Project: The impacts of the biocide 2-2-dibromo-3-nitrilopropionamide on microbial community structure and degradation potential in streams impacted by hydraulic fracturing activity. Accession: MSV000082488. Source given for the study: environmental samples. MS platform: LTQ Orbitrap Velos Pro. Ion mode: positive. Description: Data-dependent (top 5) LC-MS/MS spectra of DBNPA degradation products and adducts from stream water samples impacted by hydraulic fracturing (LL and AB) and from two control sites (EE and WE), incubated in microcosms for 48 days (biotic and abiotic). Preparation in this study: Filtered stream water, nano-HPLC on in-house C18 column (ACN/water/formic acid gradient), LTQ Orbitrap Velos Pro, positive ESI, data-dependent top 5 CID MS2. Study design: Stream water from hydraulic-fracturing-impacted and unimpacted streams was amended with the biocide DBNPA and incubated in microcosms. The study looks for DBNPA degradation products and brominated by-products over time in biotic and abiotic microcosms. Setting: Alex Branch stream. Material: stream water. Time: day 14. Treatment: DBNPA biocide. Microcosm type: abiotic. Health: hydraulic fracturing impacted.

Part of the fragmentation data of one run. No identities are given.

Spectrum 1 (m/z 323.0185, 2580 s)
251.0339 43,
295.0238 51,
304.0241 1000,
305.0276 107,
323.0187 724

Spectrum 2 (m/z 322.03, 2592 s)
303.0403 142,
304.0240 1000,
322.0346 376

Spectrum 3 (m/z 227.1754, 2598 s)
57.8983 20,
58.0646 23,
61.9192 25,
67.9032 22,
100.1122 36,
117.9949 26,
120.0236 159,
134.0352 21,
136.0049 38,
153.1125 22,
210.1478 44,
210.1683 1000,
211.1530 27

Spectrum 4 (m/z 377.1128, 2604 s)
303.0397 31,
321.0507 137,
331.0713 202,
349.0818 1000,
377.1131 927

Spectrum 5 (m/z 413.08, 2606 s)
350.0656 15,
368.0764 446,
377.1133 72,
395.0662 187,
395.1238 314,
413.0764 1000

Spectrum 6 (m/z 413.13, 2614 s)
350.0656 31,
368.0764 1000,
377.1133 137,
395.0662 406,
395.1239 623,
413.1276 44

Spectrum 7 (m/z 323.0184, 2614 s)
251.0339 52,
295.0238 64,
304.0240 1000,
305.0275 111,
323.0187 896

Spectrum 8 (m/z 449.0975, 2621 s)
120.0236 86,
177.0675 66,
323.0724 21,
354.2380 24,
367.1383 28,
378.0385 72,
385.1489 39,
396.0507 32,
404.0965 52,
412.0704 23,
413.0774 30,
414.0659 20,
430.0748 238,
431.0439 26,
431.0878 1000,
431.3022 34,
432.0709 95

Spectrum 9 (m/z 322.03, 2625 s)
303.0403 145,
304.0240 1000,
322.0346 441

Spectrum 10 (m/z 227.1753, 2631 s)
54.0202 23,
55.9227 22,
58.0646 32,
69.0636 24,
82.8763 23,
99.9138 21,
100.1122 37,
103.0827 24,
107.0488 25,
111.0116 27,
111.0922 26,
112.8466 26,
120.0237 200,
159.1326 23,
160.8121 21,
179.9594 29,
181.9307 55,
182.9304 21,
184.2083 28,
189.8383 21,
200.0348 31,
210.1683 1000

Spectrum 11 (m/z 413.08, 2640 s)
323.0813 10,
341.0917 10,
350.0659 10,
368.0764 496,
377.1132 40,
395.0663 206,
395.1240 179,
413.0765 1000

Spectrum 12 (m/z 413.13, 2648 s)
368.0764 1000,
369.0797 24,
377.1133 77,
395.0662 375,
395.1240 301,
413.1256 27

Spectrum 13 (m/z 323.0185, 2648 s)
251.0339 60,
295.0237 71,
304.0240 1000,
305.0275 109,
323.0187 919

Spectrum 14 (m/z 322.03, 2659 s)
303.0403 151,
304.0240 1000,
322.0346 412

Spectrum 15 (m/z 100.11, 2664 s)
59.9663 73,
72.0682 1000,
88.9429 68,
89.9095 62,
96.0506 76

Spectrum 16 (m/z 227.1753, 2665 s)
58.0642 24,
61.9683 21,
62.0378 24,
96.0953 21,
100.1119 36,
117.1391 28,
120.0237 196,
147.0967 21,
150.0441 23,
163.8408 20,
174.2228 22,
181.9303 71,
187.1349 22,
210.1683 1000,
213.1972 23,
215.9966 22

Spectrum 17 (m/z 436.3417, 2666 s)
120.0236 236,
209.1659 71,
210.1486 53,
226.1908 133,
299.2504 46,
322.2479 76,
322.9166 132,
323.9207 67,
324.9128 166,
327.7358 48,
335.7299 51,
336.2284 232,
337.2317 146,
354.3684 42,
357.8796 77,
375.0195 281,
385.8528 44,
391.2842 1000,
417.9950 54,
418.0564 129,
418.2412 51,
418.3250 100

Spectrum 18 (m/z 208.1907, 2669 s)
50.9477 155,
51.0243 121,
51.9744 123,
58.0646 182,
67.0699 125,
118.1546 136,
119.8949 125,
120.0236 1000,
136.0060 175,
146.1178 143,
152.9578 134,
164.2126 126,
166.9583 316,
171.0876 154,
176.0669 133,
184.9695 270,
190.1062 195,
190.9334 326,
196.9201 294,
205.9201 118

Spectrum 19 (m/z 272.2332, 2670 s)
108.0445 201,
120.0237 1000,
133.8248 155,
136.0051 221,
153.0784 603,
165.1024 350,
189.9681 180,
190.9403 259,
201.1037 153,
202.9575 183,
226.9281 352,
227.0809 295,
231.0157 176,
231.9969 573,
244.0594 153,
244.1852 209,
248.8916 289,
253.8969 578,
254.1393 223,
254.8470 421,
255.0781 271,
255.1705 396

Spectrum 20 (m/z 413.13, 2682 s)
323.0813 27,
341.0919 32,
368.0764 1000,
377.1132 61,
395.0663 571,
395.1241 271,
413.1250 29

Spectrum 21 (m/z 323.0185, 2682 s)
251.0339 74,
295.0238 92,
304.0241 935,
305.0275 116,
323.0187 1000

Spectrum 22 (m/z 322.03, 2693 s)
303.0403 255,
304.0240 1000,
322.0346 434

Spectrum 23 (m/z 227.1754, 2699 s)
64.0736 20,
75.0522 22,
99.0863 22,
100.1120 25,
101.1152 27,
120.0236 168,
133.8471 22,
143.0885 25,
158.0426 21,
181.9304 30,
183.9458 30,
205.7884 22,
210.1683 1000,
224.2328 21

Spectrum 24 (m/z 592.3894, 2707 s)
177.1125 21,
221.1387 21,
265.1650 36,
309.1913 46,
353.2175 45,
397.2440 29,
415.2544 21,
441.2702 25,
459.2808 58,
503.3073 78,
547.3330 1000,
548.3368 196

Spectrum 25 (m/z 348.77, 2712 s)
210.1490 28,
227.1755 28,
276.7279 230,
277.2295 35,
285.2410 46,
303.0401 180,
321.0506 664,
331.0714 142,
331.2541 33,
339.7679 22,
340.2593 1000,
340.7611 394,
343.3068 25

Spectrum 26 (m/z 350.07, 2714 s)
303.0402 196,
304.0240 44,
321.0506 705,
322.0346 386,
331.0712 164,
341.2625 20,
350.0662 1000

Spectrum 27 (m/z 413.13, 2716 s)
323.0816 24,
341.0921 33,
368.0765 1000,
377.1133 53,
395.0663 587,
395.1242 217,
413.1251 24

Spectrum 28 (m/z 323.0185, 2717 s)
251.0339 82,
295.0237 109,
304.0241 821,
305.0275 117,
323.0187 1000

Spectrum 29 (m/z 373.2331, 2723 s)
337.2124 46,
338.2156 183,
355.2230 295,
356.2264 1000

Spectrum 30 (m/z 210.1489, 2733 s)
82.0650 24,
100.0757 82,
100.1121 136,
110.0601 28,
111.0441 290,
112.0757 101,
126.0914 82,
128.0706 771,
139.0867 27,
140.0707 298,
142.0864 22,
147.1168 42,
164.1434 74,
166.1591 44,
175.1119 29,
182.1539 1000,
192.1384 324,
210.1490 376

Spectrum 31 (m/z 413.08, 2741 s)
323.0814 12,
341.0919 15,
368.0764 446,
377.1132 19,
395.0663 266,
395.1242 85,
413.0765 1000

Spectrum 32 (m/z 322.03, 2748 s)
303.0402 314,
304.0240 1000,
322.0346 412

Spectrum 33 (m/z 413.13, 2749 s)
323.0815 28,
341.0919 32,
368.0764 1000,
369.0797 37,
377.1133 52,
395.0663 568,
395.1242 198

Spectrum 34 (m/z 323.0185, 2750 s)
251.0339 82,
295.0238 110,
304.0241 807,
305.0276 109,
323.0187 1000

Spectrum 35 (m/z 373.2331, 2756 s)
338.2157 177,
355.2230 118,
356.2264 1000

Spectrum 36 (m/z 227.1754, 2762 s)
63.0641 21,
79.9183 23,
97.0522 20,
100.1119 35,
120.0237 102,
136.0057 25,
140.9067 20,
145.9066 24,
160.1647 22,
163.0459 24,
171.0224 22,
181.9300 45,
184.1683 24,
210.1683 1000,
224.9600 25

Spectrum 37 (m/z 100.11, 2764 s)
50.1834 64,
51.4770 75,
51.6218 71,
56.5795 52,
58.0646 108,
60.3337 67,
61.6950 70,
62.4392 57,
63.5243 77,
66.5379 59,
72.0682 1000,
75.1934 62,
83.4072 58

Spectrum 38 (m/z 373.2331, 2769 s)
210.1490 34,
227.1755 31,
228.1594 30,
337.2121 498,
355.2226 1000,
373.2332 144

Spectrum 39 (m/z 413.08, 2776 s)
323.0813 12,
341.0922 13,
368.0764 405,
377.1133 21,
395.0663 265,
395.1242 85,
413.0765 1000

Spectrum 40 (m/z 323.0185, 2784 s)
251.0340 92,
295.0238 109,
304.0241 733,
305.0276 110,
323.0187 1000

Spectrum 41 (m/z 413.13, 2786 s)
175.0027 25,
304.0235 21,
323.0813 53,
341.0920 49,
368.0764 1000,
377.1132 44,
395.0662 981,
395.1243 225,
413.1245 32

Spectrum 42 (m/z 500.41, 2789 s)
294.7413 43,
314.9965 43,
337.2114 77,
338.2163 115,
355.2425 105,
383.2380 145,
386.3199 54,
444.2884 46,
453.3370 67,
455.2497 79,
455.3459 65,
456.0039 141,
456.1171 55,
456.3265 242,
464.2947 176,
481.9871 125,
482.1062 367,
482.3056 1000,
482.3463 53,
482.7864 258,
483.1096 50,
483.2903 44

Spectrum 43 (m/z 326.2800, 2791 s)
100.1121 22,
182.1540 33,
182.1904 15,
192.1384 9,
199.2170 26,
209.1649 354,
210.1489 303,
226.1913 10,
227.1755 141,
308.2696 358,
309.2537 12,
317.1748 9,
326.2801 1000

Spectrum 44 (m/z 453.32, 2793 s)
209.1663 127,
210.1503 41,
226.1930 71,
336.2305 146,
417.3256 38,
435.3360 1000,
436.3396 84

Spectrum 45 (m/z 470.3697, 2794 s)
120.0236 40,
209.1650 37,
210.1490 33,
210.1684 49,
226.1439 57,
227.1470 58,
228.1784 25,
243.1702 48,
244.1743 53,
336.2009 22,
338.2147 26,
353.2069 50,
354.2106 139,
355.2434 39,
424.0441 35,
434.3209 78,
435.3311 24,
452.0764 247,
452.3316 1000,
453.3176 79

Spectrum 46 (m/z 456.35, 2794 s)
209.1650 154,
210.1489 36,
210.1682 190,
211.1521 45,
211.1716 78,
212.1552 20,
226.1914 49,
227.1950 60,
228.1983 25,
328.2871 19,
336.2283 31,
337.2317 98,
338.2344 168,
419.3289 71,
435.3333 42,
437.3391 896,
438.3422 23,
456.3520 1000

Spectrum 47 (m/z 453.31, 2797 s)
209.1662 100,
210.1502 24,
226.1927 37,
336.2300 98,
417.3251 26,
435.3355 1000

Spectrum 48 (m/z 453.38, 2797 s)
209.1662 115,
210.1502 30,
226.1928 56,
336.2302 121,
417.3252 30,
435.3357 1000

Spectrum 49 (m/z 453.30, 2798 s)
209.1663 124,
210.1503 38,
226.1929 67,
336.2304 144,
417.3255 36,
435.3359 1000,
436.3397 37

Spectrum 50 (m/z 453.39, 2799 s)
209.1663 109,
210.1503 30,
226.1929 54,
336.2304 121,
417.3255 31,
435.3359 1000

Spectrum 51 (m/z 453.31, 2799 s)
209.1663 126,
210.1503 42,
226.1929 66,
336.2303 144,
343.3090 20,
417.3255 37,
435.3359 1000,
436.3395 48

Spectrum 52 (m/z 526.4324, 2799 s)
356.2455 89,
433.3066 76,
441.3420 92,
442.3447 335,
448.3301 150,
449.3147 81,
450.3195 107,
451.3299 667,
452.3289 305,
453.3452 382,
466.3404 352,
469.3405 285,
470.3398 126,
481.1078 194,
481.3076 201,
484.3517 113,
485.0089 95,
488.2444 121,
490.3400 74,
506.2574 1000,
508.3519 556,
509.0931 167

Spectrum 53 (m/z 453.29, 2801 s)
209.1652 120,
210.1492 37,
226.1917 68,
336.2286 138,
417.3233 35,
435.3336 1000,
436.3376 23

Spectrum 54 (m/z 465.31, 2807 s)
120.0236 108,
193.9541 44,
210.1491 80,
211.8025 46,
221.1288 110,
259.7614 50,
272.9334 44,
316.7391 44,
336.2111 89,
336.2296 68,
337.2111 140,
338.2431 63,
369.2953 45,
380.2266 46,
404.7034 44,
413.3304 44,
429.2864 70,
447.1226 60,
447.2965 709,
448.2806 98,
453.1306 44,
465.3073 1000

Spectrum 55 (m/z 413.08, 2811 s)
175.0026 8,
323.0815 16,
341.0920 16,
368.0765 282,
377.1133 11,
395.0662 324,
395.1244 64,
413.0765 1000

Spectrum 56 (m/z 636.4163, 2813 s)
221.1388 27,
265.1652 42,
309.1914 59,
353.2177 58,
371.2283 25,
397.2441 45,
415.2545 20,
441.2702 26,
459.2809 30,
485.2967 26,
503.3074 68,
547.3336 90,
591.3595 1000,
592.3633 322

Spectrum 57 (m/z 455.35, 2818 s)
209.1649 197,
210.1488 50,
210.1681 176,
211.1521 46,
226.1914 63,
227.1949 61,
327.2837 30,
336.2281 67,
337.2315 196,
344.3101 17,
418.3257 69,
436.3362 753,
437.3392 36,
455.3493 1000

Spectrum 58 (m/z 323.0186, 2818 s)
251.0340 105,
295.0238 145,
304.0241 688,
305.0276 116,
323.0187 1000

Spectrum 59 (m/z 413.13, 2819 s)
175.0026 24,
323.0813 49,
341.0919 53,
368.0764 789,
377.1130 31,
395.0662 1000,
395.1243 204,
413.1239 26

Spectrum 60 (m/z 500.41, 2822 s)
272.1988 43,
331.0510 46,
337.2138 129,
338.2145 117,
348.8188 45,
367.1782 57,
369.2383 170,
370.2000 47,
383.2375 124,
434.1554 47,
446.2897 47,
455.2457 68,
455.3509 98,
456.0038 115,
456.1209 81,
456.3256 132,
464.2933 116,
481.9856 143,
482.1064 259,
482.3050 1000,
482.7846 255,
483.1056 54

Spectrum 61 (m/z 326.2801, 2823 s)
100.1121 27,
182.1539 34,
182.1903 17,
192.1383 10,
199.2170 34,
209.1650 456,
210.1490 373,
226.1913 10,
227.1755 188,
308.2697 474,
309.2538 19,
326.2802 1000

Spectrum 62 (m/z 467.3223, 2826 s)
210.1489 27,
336.2281 60,
337.2121 167,
354.2389 185,
431.3016 31,
449.3120 1000,
450.2967 32,
467.3228 42

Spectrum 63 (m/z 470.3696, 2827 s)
227.1472 21,
354.2103 30,
354.2390 31,
355.2422 79,
424.0456 22,
434.3210 46,
452.0767 224,
452.3316 1000,
453.3161 39
